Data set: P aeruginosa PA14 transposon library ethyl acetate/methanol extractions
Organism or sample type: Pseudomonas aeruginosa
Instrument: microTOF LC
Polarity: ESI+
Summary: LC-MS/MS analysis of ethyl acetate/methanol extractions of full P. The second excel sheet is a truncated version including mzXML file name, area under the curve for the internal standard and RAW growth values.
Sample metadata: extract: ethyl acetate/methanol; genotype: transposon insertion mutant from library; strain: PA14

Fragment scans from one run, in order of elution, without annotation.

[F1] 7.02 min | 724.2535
Ion m/z | Abund
685.441 | 1.00
686.441 | 0.33
683.241 | 0.12
551.333 | 0.07
685.238 | 0.05
495.266 | 0.05
439.208 | 0.03

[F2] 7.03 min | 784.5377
Ion m/z | Abund
122.089 | 1.00
123.090 | 0.16
124.077 | 0.12
393.305 | 0.07
452.410 | 0.07
480.183 | 0.06
414.219 | 0.05
495.266 | 0.05
551.312 | 0.05
607.388 | 0.05
352.408 | 0.04
413.272 | 0.04
685.482 | 0.04
222.119 | 0.04

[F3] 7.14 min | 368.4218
Ion m/z | Abund
368.424 | 1.00
366.289 | 0.06
245.893 | 0.05

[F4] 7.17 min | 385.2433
Ion m/z | Abund
273.118 | 1.00
160.989 | 0.35
385.244 | 0.27
102.001 | 0.14
118.964 | 0.11
274.121 | 0.10
162.988 | 0.07

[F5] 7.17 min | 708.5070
Ion m/z | Abund
495.266 | 1.00
607.383 | 0.60
439.195 | 0.47
551.327 | 0.46
663.451 | 0.34
552.330 | 0.29
608.386 | 0.28
496.270 | 0.19
665.477 | 0.10
548.055 | 0.10
385.144 | 0.10
497.264 | 0.10
705.471 | 0.10
384.125 | 0.08

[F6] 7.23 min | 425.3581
Ion m/z | Abund
425.359 | 1.00
423.325 | 0.19
407.297 | 0.03
161.112 | 0.03
404.199 | 0.02

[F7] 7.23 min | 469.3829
Ion m/z | Abund
469.384 | 1.00
172.109 | 0.13
467.380 | 0.04
450.370 | 0.03
430.301 | 0.03
309.209 | 0.03
355.308 | 0.02

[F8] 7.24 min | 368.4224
Ion m/z | Abund
368.424 | 1.00
166.982 | 0.09
213.111 | 0.06
284.289 | 0.06

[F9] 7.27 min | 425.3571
Ion m/z | Abund
423.324 | 1.00
407.289 | 0.11
393.277 | 0.09
107.073 | 0.06
365.243 | 0.05
119.075 | 0.04
422.374 | 0.04
353.229 | 0.04
381.200 | 0.04
331.159 | 0.04
391.263 | 0.03
422.243 | 0.03

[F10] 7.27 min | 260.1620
Ion m/z | Abund
260.162 | 1.00
175.058 | 0.25
188.062 | 0.18
176.056 | 0.12
186.045 | 0.11
177.070 | 0.07
147.059 | 0.05
162.050 | 0.04
159.061 | 0.04
93.040 | 0.04

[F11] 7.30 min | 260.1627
Ion m/z | Abund
260.160 | 1.00
175.056 | 0.66
146.049 | 0.18
158.052 | 0.11
176.058 | 0.09
147.056 | 0.07
187.055 | 0.05
133.048 | 0.05
235.978 | 0.05
188.077 | 0.04
186.055 | 0.04

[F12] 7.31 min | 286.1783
Ion m/z | Abund
286.176 | 1.00
175.058 | 0.44
186.049 | 0.41
188.065 | 0.26
176.057 | 0.13
147.063 | 0.11
184.120 | 0.07
148.072 | 0.07
284.296 | 0.06
151.061 | 0.06
177.062 | 0.06
160.076 | 0.05
189.075 | 0.05
174.038 | 0.04

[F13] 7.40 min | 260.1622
Ion m/z | Abund
260.161 | 1.00
175.057 | 0.28
188.065 | 0.13
258.171 | 0.09
176.056 | 0.09
147.056 | 0.08
146.052 | 0.07
187.046 | 0.06

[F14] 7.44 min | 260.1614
Ion m/z | Abund
260.162 | 1.00
175.056 | 0.42
146.052 | 0.19
242.158 | 0.13
187.169 | 0.12
244.166 | 0.12
158.050 | 0.09
202.080 | 0.09
188.068 | 0.08
258.146 | 0.07
162.050 | 0.06
186.052 | 0.06
176.042 | 0.04

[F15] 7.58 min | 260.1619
Ion m/z | Abund
260.164 | 1.00
175.056 | 0.35
188.068 | 0.15
258.147 | 0.13
186.053 | 0.11
146.051 | 0.10
90.962 | 0.09
176.059 | 0.09
147.055 | 0.08
134.058 | 0.06
189.067 | 0.05
191.071 | 0.05

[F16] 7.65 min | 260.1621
Ion m/z | Abund
260.163 | 1.00
175.057 | 0.59
188.065 | 0.16
202.090 | 0.11
146.054 | 0.07
147.066 | 0.07
186.064 | 0.07
159.065 | 0.06
200.065 | 0.06
187.062 | 0.05
172.069 | 0.05

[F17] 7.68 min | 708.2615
Ion m/z | Abund
667.242 | 1.00
669.235 | 0.40
668.232 | 0.37
670.238 | 0.14
317.031 | 0.11
383.098 | 0.11
685.244 | 0.10
686.253 | 0.09
333.059 | 0.08
418.132 | 0.08
387.072 | 0.07
538.964 | 0.07
435.127 | 0.06
477.183 | 0.06

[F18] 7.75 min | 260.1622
Ion m/z | Abund
260.163 | 1.00
175.057 | 0.50
146.051 | 0.19
147.059 | 0.12
104.042 | 0.05
176.060 | 0.05

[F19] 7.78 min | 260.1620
Ion m/z | Abund
260.162 | 1.00
175.058 | 0.56
147.062 | 0.19
188.070 | 0.12
149.066 | 0.07
200.065 | 0.07
244.157 | 0.07
174.048 | 0.06
162.051 | 0.06
258.188 | 0.05

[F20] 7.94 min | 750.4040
Ion m/z | Abund
709.372 | 1.00
711.374 | 0.43
710.371 | 0.28
712.361 | 0.18
693.344 | 0.15
423.316 | 0.11
655.309 | 0.10
631.414 | 0.07
694.366 | 0.07
318.112 | 0.06
523.210 | 0.06
632.484 | 0.06
695.350 | 0.06
217.100 | 0.06

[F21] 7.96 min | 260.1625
Ion m/z | Abund
260.160 | 1.00
175.056 | 0.31
146.049 | 0.20
188.076 | 0.10
147.058 | 0.06
186.045 | 0.06
200.099 | 0.05
214.086 | 0.05
169.062 | 0.05
187.090 | 0.04
133.044 | 0.04
162.050 | 0.04

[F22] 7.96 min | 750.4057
Ion m/z | Abund
709.375 | 1.00
711.370 | 0.49
710.379 | 0.42
712.375 | 0.14
693.356 | 0.09
631.428 | 0.06
162.115 | 0.06
271.094 | 0.06
447.131 | 0.06
679.444 | 0.05
654.315 | 0.05
655.352 | 0.05
592.319 | 0.04
90.961 | 0.04

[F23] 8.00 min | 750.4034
Ion m/z | Abund
709.372 | 1.00
711.370 | 0.77
710.385 | 0.54
712.373 | 0.21
162.112 | 0.16
693.347 | 0.13
653.299 | 0.09
489.989 | 0.06
47.074 | 0.06
403.170 | 0.05
505.159 | 0.05
713.375 | 0.05
232.174 | 0.05
255.112 | 0.05

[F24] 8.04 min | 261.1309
Ion m/z | Abund
175.053 | 1.00
176.057 | 0.60
188.059 | 0.54
147.060 | 0.37
148.067 | 0.25
189.077 | 0.25

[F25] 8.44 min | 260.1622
Ion m/z | Abund
260.164 | 1.00
175.060 | 0.82
162.053 | 0.15
188.065 | 0.09
176.057 | 0.08
146.052 | 0.07
258.153 | 0.06
174.058 | 0.06
202.083 | 0.05
186.057 | 0.05
172.087 | 0.04
147.055 | 0.04

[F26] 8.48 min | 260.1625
Ion m/z | Abund
260.165 | 1.00
175.059 | 0.69
188.069 | 0.19
176.062 | 0.18
147.066 | 0.15
186.057 | 0.14
129.058 | 0.08
130.059 | 0.08
132.037 | 0.07
120.066 | 0.07
258.148 | 0.06
156.071 | 0.06
172.078 | 0.05

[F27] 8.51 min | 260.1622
Ion m/z | Abund
260.165 | 1.00
175.058 | 0.34
147.061 | 0.30
146.051 | 0.16
162.051 | 0.10
176.065 | 0.09
177.061 | 0.07
258.165 | 0.07
154.054 | 0.06
159.070 | 0.05
233.101 | 0.05
174.049 | 0.05
201.077 | 0.05
